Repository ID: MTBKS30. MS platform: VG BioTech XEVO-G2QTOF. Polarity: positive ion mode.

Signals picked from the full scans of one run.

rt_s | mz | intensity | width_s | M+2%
114 | 130.050 | 1.7e2 | 1 | -
115 | 308.093 | 1.6e2 | 5 | -
115 | 230.161 | 2.4e2 | 3 | -
115 | 212.050 | 1.4e2 | 4 | -
115 | 152.057 | 1.3e2 | 2 | -
115 | 142.125 | 2.4e2 | 6 | -
115 | 113.965 | 1.8e2 | 6 | -
116 | 99.045 | 1.4e2 | 5 | -
116 | 201.163 | 1.3e2 | 2 | -
116 | 169.973 | 1.6e2 | 2 | -
116 | 153.127 | 1.3e2 | 3 | -
116 | 348.117 | 1.2e2 | 2 | -
116 | 477.126 | 2.1e2 | 2 | -
116 | 230.943 | 1.5e2 | 3 | -
116 | 267.100 | 1.5e2 | 2 | -
116 | 346.106 | 1.4e2 | 4 | -
116 | 230.151 | 1.2e2 | 3 | -
117 | 139.038 | 2.8e2 | 5 | -
117 | 364.227 | 1.3e2 | 2 | -
117 | 478.132 | 1.3e2 | 4 | -
117 | 186.075 | 3.1e2 | 3 | -
117 | 178.086 | 1.2e2 | 2 | -
118 | 346.115 | 4.2e2 | 4 | -
118 | 146.059 | 3.1e2 | 4 | -
118 | 151.038 | 2.3e2 | 8 | -
118 | 157.050 | 1.6e2 | 4 | -
118 | 154.050 | 1.2e2 | 3 | -
118 | 237.087 | 4.3e2 | 4 | -
118 | 137.058 | 3.0e2 | 4 | -
118 | 308.086 | 1.2e2 | 3 | -
118 | 132.104 | 1.2e2 | 5 | -
118 | 145.050 | 3.4e2 | 9 | -
118 | 306.038 | 2.4e2 | 5 | -
118 | 170.078 | 2.3e2 | 2 | -
119 | 264.124 | 2.3e2 | 5 | -
119 | 127.036 | 2.2e2 | 8 | -
119 | 298.186 | 2.1e2 | 3 | -
119 | 216.091 | 2.0e2 | 2 | -
119 | 260.084 | 1.7e2 | 3 | -
119 | 123.043 | 1.6e2 | 2 | -
119 | 183.065 | 1.3e2 | 3 | -
119 | 220.578 | 1.2e2 | 3 | -
119 | 121.064 | 3.3e2 | 2 | -
119 | 422.204 | 2.9e2 | 3 | -
119 | 477.137 | 1.2e2 | 2 | -
120 | 302.086 | 4.0e2 | 6 | -
120 | 291.083 | 3.5e2 | 8 | -
120 | 138.091 | 2.9e2 | 6 | -
120 | 188.091 | 2.3e2 | 3 | -
120 | 140.070 | 1.6e2 | 2 | -
120 | 208.053 | 1.3e2 | 6 | -
120 | 121.066 | 2.0e2 | 6 | -
120 | 353.086 | 1.8e2 | 5 | -
121 | 186.957 | 3.0e2 | 4 | -
121 | 182.080 | 1.7e2 | 5 | -
123 | 468.153 | 3.5e2 | 4 | -
123 | 127.039 | 2.4e2 | 9 | -
123 | 193.067 | 1.6e2 | 7 | -
123 | 480.242 | 4.1e2 | 2 | -
123 | 209.090 | 2.7e2 | 4 | -
123 | 253.129 | 2.1e2 | 5 | -
124 | 229.108 | 2.9e2 | 3 | -
124 | 423.145 | 1.5e2 | 3 | -
124 | 325.114 | 1.2e2 | 6 | -
124 | 172.061 | 2.6e2 | 7 | -
124 | 362.188 | 2.4e2 | 3 | -
124 | 85.028 | 2.2e2 | 7 | -
124 | 233.983 | 1.9e2 | 2 | -
124 | 144.066 | 1.5e2 | 3 | -
124 | 97.029 | 1.2e2 | 7 | -
124 | 158.092 | 3.1e2 | 2 | -
124 | 319.041 | 2.6e2 | 3 | -
124 | 383.145 | 1.6e2 | 6 | -
124 | 275.110 | 1.4e2 | 7 | -
124 | 190.142 | 1.2e2 | 2 | -
124 | 258.094 | 1.2e2 | 2 | -
125 | 474.104 | 2.7e2 | 7 | -
125 | 197.083 | 2.6e2 | 3 | -
125 | 287.109 | 2.0e2 | 3 | -
125 | 258.175 | 1.2e2 | 3 | -
125 | 276.114 | 1.2e2 | 2 | -
125 | 465.140 | 1.9e2 | 3 | -
125 | 209.071 | 1.5e2 | 2 | -
125 | 365.082 | 1.3e2 | 3 | -
126 | 158.088 | 2.6e2 | 2 | -
126 | 465.131 | 1.9e2 | 3 | -
126 | 171.112 | 1.7e2 | 4 | -
126 | 319.091 | 1.4e2 | 3 | -
126 | 209.094 | 1.3e2 | 4 | -
126 | 304.084 | 1.3e2 | 3 | -
126 | 122.025 | 1.2e2 | 3 | -
126 | 227.091 | 1.2e2 | 2 | -
126 | 153.054 | 2.6e2 | 7 | -
126 | 605.252 | 2.0e2 | 2 | -
126 | 380.033 | 2.0e2 | 2 | -
126 | 386.146 | 1.8e2 | 3 | -
126 | 151.034 | 1.4e2 | 9 | -
126 | 310.185 | 3.1e2 | 1 | -
126 | 169.977 | 2.5e2 | 5 | -
126 | 111.020 | 2.2e2 | 6 | -
126 | 397.186 | 1.9e2 | 4 | -
126 | 221.093 | 1.8e2 | 2 | -
126 | 361.184 | 4.1e2 | 2 | -
126 | 327.116 | 3.5e2 | 2 | -
126 | 200.092 | 2.6e2 | 3 | -
126 | 181.091 | 2.4e2 | 1 | -
126 | 130.050 | 2.0e2 | 3 | -
126 | 141.053 | 1.7e2 | 2 | -
126 | 465.122 | 1.7e2 | 2 | -
126 | 158.071 | 1.2e2 | 5 | -
127 | 158.075 | 1.9e2 | 2 | -
127 | 171.993 | 1.8e2 | 2 | -
127 | 309.110 | 1.4e2 | 1 | -
127 | 209.046 | 4.1e2 | 3 | -
127 | 182.111 | 1.4e2 | 2 | -
127 | 142.121 | 1.2e2 | 2 | -
127 | 227.088 | 2.0e2 | 3 | -
127 | 197.079 | 2.0e2 | 3 | -
127 | 301.150 | 1.8e2 | 2 | -
127 | 155.032 | 1.5e2 | 3 | -
128 | 506.144 | 1.4e2 | 2 | -
128 | 426.024 | 3.2e2 | 2 | -
128 | 167.070 | 1.9e2 | 2 | -
128 | 506.126 | 1.6e2 | 6 | -
128 | 183.062 | 1.4e2 | 4 | -
128 | 333.123 | 1.4e2 | 2 | -
128 | 387.093 | 1.2e2 | 2 | -
128 | 210.074 | 1.1e2 | 2 | -
128 | 190.050 | 3.0e2 | 4 | -
128 | 357.104 | 1.7e2 | 4 | -
128 | 281.117 | 1.7e2 | 4 | -
129 | 150.072 | 4.1e2 | 4 | -
129 | 179.037 | 2.7e2 | 2 | -
129 | 110.023 | 2.0e2 | 4 | -
129 | 798.133 | 2.6e2 | 4 | -
129 | 152.070 | 1.7e2 | 4 | -
129 | 197.082 | 1.7e2 | 4 | -
129 | 289.089 | 1.4e2 | 2 | -
129 | 169.052 | 1.4e2 | 4 | -
129 | 289.098 | 1.3e2 | 5 | -
129 | 281.106 | 1.3e2 | 9 | -
130 | 197.045 | 3.6e2 | 4 | -
130 | 400.141 | 2.8e2 | 3 | -
130 | 390.138 | 2.8e2 | 5 | -
130 | 798.119 | 2.6e2 | 5 | -
130 | 357.110 | 2.2e2 | 5 | -
130 | 127.571 | 1.3e2 | 4 | -
130 | 113.960 | 1.3e2 | 7 | -
131 | 390.146 | 4.3e2 | 5 | -
131 | 458.162 | 3.6e2 | 4 | -
131 | 129.054 | 2.8e2 | 9 | -
131 | 488.181 | 2.8e2 | 6 | -
131 | 313.091 | 2.7e2 | 6 | -
131 | 259.128 | 2.7e2 | 6 | -
131 | 175.060 | 2.2e2 | 5 | -
131 | 179.033 | 1.9e2 | 4 | -
131 | 427.028 | 1.3e2 | 5 | -
132 | 443.157 | 2.0e2 | 4 | -
132 | 217.539 | 1.2e2 | 6 | -
132 | 151.038 | 1.2e2 | 6 | -
132 | 225.164 | 1.1e2 | 3 | -
132 | 150.091 | 2.3e2 | 4 | -
132 | 369.085 | 1.2e2 | 5 | -
132 | 413.075 | 1.1e2 | 4 | -
133 | 345.192 | 2.8e2 | 5 | -
133 | 111.044 | 2.3e2 | 7 | -
133 | 194.075 | 1.9e2 | 5 | -
133 | 113.059 | 1.7e2 | 8 | -
133 | 184.061 | 1.6e2 | 5 | -
133 | 139.039 | 3.9e2 | 4 | -
133 | 371.138 | 2.2e2 | 6 | -
133 | 156.102 | 1.6e2 | 3 | -
133 | 527.167 | 1.1e2 | 6 | -
134 | 427.218 | 4.1e2 | 3 | -
134 | 362.142 | 3.8e2 | 3 | -
134 | 247.127 | 1.8e2 | 4 | -
134 | 234.111 | 1.7e2 | 2 | -
134 | 385.104 | 1.6e2 | 3 | -
134 | 172.098 | 1.4e2 | 3 | -
134 | 171.065 | 4.3e2 | 5 | -
134 | 155.036 | 1.3e2 | 4 | -
134 | 389.110 | 1.3e2 | 4 | -
135 | 356.102 | 4.3e2 | 5 | -
135 | 135.043 | 2.0e2 | 3 | -
135 | 182.982 | 2.0e2 | 8 | -
135 | 377.062 | 1.7e2 | 5 | -
135 | 390.135 | 1.2e2 | 4 | -
135 | 169.048 | 1.2e2 | 3 | -
135 | 319.084 | 1.1e2 | 2 | -
135 | 157.050 | 3.7e2 | 4 | -
135 | 291.089 | 2.2e2 | 8 | -
135 | 411.057 | 1.8e2 | 4 | -
135 | 203.081 | 1.7e2 | 3 | -
136 | 149.062 | 2.3e2 | 4 | -
136 | 309.100 | 2.2e2 | 9 | -
136 | 192.067 | 1.9e2 | 3 | -
136 | 151.041 | 1.8e2 | 7 | -
136 | 154.086 | 1.4e2 | 5 | -
137 | 290.090 | 3.0e2 | 3 | -
137 | 321.070 | 2.7e2 | 9 | -
